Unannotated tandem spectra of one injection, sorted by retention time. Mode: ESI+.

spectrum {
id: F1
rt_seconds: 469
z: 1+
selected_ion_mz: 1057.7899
m/z | abundance
511.3543 | 17
529.3511 | 100
543.3484 | 7
632.4630 | 33
}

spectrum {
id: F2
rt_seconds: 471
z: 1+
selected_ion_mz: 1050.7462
m/z | abundance
104.1068 | 58
184.0732 | 100
504.3447 | 10
511.3888 | 10
522.3553 | 50
529.3992 | 50
}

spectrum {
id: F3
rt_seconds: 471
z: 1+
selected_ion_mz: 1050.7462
m/z | abundance
504.4244 | 15
511.4373 | 16
522.3532 | 100
529.4046 | 98
536.3453 | 6
543.4251 | 7
625.4483 | 36
632.4656 | 32
}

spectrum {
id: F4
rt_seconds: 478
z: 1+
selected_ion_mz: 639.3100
m/z | abundance
393.0862 | 5
394.0894 | 9
395.0912 | 7
526.1829 | 14
527.1860 | 30
582.2460 | 22
583.2487 | 100
639.3113 | 15
}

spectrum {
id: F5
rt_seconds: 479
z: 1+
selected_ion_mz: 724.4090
m/z | abundance
525.1851 | 15
581.2421 | 100
637.3047 | 45
659.0667 | 4
}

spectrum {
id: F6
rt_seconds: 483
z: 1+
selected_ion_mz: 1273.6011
m/z | abundance
337.0219 | 5
393.0870 | 11
469.1042 | 5
525.1799 | 29
581.2429 | 100
637.3058 | 29
}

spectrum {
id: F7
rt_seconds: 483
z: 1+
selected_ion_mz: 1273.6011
m/z | abundance
525.1727 | 14
581.2393 | 41
637.3235 | 100
}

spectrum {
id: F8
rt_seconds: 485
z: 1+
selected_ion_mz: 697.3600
m/z | abundance
637.3092 | 100
638.3942 | 39
659.3535 | 11
688.5612 | 7
}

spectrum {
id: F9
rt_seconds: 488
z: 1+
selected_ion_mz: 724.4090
m/z | abundance
131.1395 | 5
216.1230 | 5
329.9969 | 5
393.0855 | 7
396.4795 | 8
425.4424 | 5
460.3055 | 5
482.1717 | 5
483.1765 | 5
525.1459 | 13
549.9658 | 5
553.6660 | 6
581.2416 | 100
630.0466 | 5
637.1779 | 5
637.3043 | 43
677.1354 | 5
}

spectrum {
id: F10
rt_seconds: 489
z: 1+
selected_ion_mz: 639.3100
m/z | abundance
393.0857 | 4
394.0893 | 8
395.0915 | 7
526.1835 | 13
527.1864 | 30
582.2463 | 21
583.2490 | 100
639.3111 | 16
}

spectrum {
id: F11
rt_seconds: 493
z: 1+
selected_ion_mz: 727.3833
m/z | abundance
271.2914 | 4
321.2839 | 5
369.1816 | 39
391.0308 | 4
405.3242 | 5
557.2054 | 26
579.7829 | 5
613.2684 | 73
669.3315 | 100
727.3846 | 9
}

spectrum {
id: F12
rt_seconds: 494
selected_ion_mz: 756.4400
m/z | abundance
369.1825 | 18
557.2060 | 9
613.2693 | 55
669.3318 | 100
}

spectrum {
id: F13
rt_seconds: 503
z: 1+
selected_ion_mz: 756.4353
m/z | abundance
181.0261 | 5
313.1200 | 11
369.1822 | 49
557.2064 | 29
613.2693 | 97
669.3315 | 100
}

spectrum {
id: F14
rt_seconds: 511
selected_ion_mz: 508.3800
m/z | abundance
104.0098 | 100
184.0650 | 12
431.2725 | 10
449.1730 | 8
463.2892 | 5
489.4333 | 12
490.3633 | 29
}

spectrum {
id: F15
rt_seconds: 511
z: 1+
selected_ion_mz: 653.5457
m/z | abundance
148.8495 | 16
157.9184 | 20
164.9196 | 33
173.1582 | 14
184.0734 | 100
185.0753 | 23
186.0782 | 36
186.9409 | 16
485.8927 | 16
501.6820 | 17
511.2672 | 39
568.6927 | 15
635.4052 | 21
}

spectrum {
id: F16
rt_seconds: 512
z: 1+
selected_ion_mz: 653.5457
m/z | abundance
184.0742 | 30
186.0209 | 10
373.2210 | 34
464.9146 | 15
511.2224 | 20
568.4075 | 23
569.2603 | 28
571.2860 | 43
593.3116 | 26
595.4515 | 42
596.2926 | 21
597.2900 | 50
609.4408 | 16
617.5649 | 17
621.4486 | 36
635.3644 | 100
636.3841 | 47
644.8537 | 14
}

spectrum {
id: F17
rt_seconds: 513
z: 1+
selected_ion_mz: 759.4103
m/z | abundance
184.0730 | 9
189.0313 | 5
241.0628 | 12
245.0936 | 17
401.2085 | 100
677.4030 | 6
701.3580 | 15
}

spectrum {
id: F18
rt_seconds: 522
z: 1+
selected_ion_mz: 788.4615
m/z | abundance
184.0731 | 16
189.0310 | 6
241.0624 | 13
245.0935 | 20
401.2083 | 100
701.3557 | 9
}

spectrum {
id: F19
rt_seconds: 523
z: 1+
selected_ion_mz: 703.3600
m/z | abundance
189.0311 | 22
190.0345 | 8
241.0626 | 26
242.0656 | 17
243.0678 | 7
245.0934 | 47
246.0971 | 34
247.0992 | 9
401.2083 | 60
402.2120 | 100
403.2144 | 74
}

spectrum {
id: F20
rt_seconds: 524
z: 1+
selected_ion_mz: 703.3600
m/z | abundance
401.1726 | 61
402.1662 | 97
403.1835 | 100
621.4327 | 4
643.2725 | 7
644.3120 | 5
645.5552 | 6
647.3455 | 12
685.5004 | 7
}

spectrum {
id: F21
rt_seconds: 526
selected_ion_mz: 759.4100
m/z | abundance
164.9203 | 4
184.0730 | 20
241.0626 | 8
245.0932 | 7
301.1561 | 4
371.1969 | 5
401.2085 | 100
677.4069 | 7
701.3574 | 62
}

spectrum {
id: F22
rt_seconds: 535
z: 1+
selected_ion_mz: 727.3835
m/z | abundance
268.1685 | 6
347.1719 | 8
373.2653 | 6
470.6773 | 7
563.4836 | 6
573.3624 | 5
579.5043 | 5
629.6624 | 10
637.5295 | 6
640.5565 | 19
641.8205 | 15
642.4996 | 36
645.4186 | 11
667.4478 | 21
668.5151 | 24
669.3271 | 100
670.9669 | 5
708.6553 | 6
}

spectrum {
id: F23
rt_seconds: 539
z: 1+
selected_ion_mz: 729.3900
m/z | abundance
371.3403 | 5
546.4341 | 8
614.2640 | 7
631.4402 | 6
637.0972 | 4
639.4764 | 6
644.4833 | 33
646.7692 | 6
647.4702 | 11
669.5398 | 35
670.3853 | 100
671.3792 | 47
697.4271 | 9
710.6954 | 8
711.4752 | 14
}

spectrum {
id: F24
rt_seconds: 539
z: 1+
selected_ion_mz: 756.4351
m/z | abundance
283.1092 | 5
313.1200 | 17
369.1823 | 56
557.2062 | 44
613.2689 | 100
669.3316 | 65
}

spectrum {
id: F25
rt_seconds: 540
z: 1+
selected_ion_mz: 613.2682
m/z | abundance
181.0260 | 7
189.0313 | 5
227.0467 | 6
245.0936 | 8
283.1094 | 12
313.1201 | 100
369.1824 | 29
501.1431 | 8
557.2063 | 79
613.2689 | 36
}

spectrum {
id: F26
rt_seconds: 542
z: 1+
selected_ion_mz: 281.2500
m/z | abundance
83.0459 | 5
111.0729 | 5
125.0370 | 6
155.1020 | 12
165.1089 | 7
179.0964 | 9
183.1327 | 6
185.0836 | 4
193.1762 | 6
197.1876 | 7
207.1020 | 7
211.1714 | 4
221.1302 | 6
225.2114 | 5
235.2401 | 5
245.1753 | 39
263.1770 | 100
}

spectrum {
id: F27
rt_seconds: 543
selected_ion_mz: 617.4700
m/z | abundance
319.1736 | 6
335.1339 | 5
337.1667 | 100
338.1406 | 5
339.1822 | 35
599.4368 | 12
}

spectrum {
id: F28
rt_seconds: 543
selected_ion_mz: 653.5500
m/z | abundance
184.0731 | 4
371.1713 | 10
373.1884 | 100
391.2005 | 13
529.3868 | 31
}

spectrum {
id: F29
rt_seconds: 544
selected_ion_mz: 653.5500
m/z | abundance
373.1824 | 100
391.1270 | 12
415.2356 | 4
529.3903 | 36
530.4691 | 6
568.2845 | 4
569.3182 | 6
571.4740 | 6
595.4807 | 21
609.5605 | 5
617.3550 | 5
621.4576 | 6
635.5109 | 24
636.4203 | 13
}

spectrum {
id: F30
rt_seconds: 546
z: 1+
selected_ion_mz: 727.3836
m/z | abundance
377.1679 | 7
395.2502 | 9
471.2679 | 15
511.2651 | 8
606.2779 | 14
624.2268 | 18
642.0217 | 8
643.0908 | 20
645.4327 | 36
654.2922 | 13
667.5274 | 16
668.5061 | 30
669.4171 | 100
691.5723 | 9
692.2851 | 9
708.8488 | 10
709.5848 | 32
710.2963 | 7
}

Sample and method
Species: Homo sapiens
Mass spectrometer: LTQ Velos ETD
Run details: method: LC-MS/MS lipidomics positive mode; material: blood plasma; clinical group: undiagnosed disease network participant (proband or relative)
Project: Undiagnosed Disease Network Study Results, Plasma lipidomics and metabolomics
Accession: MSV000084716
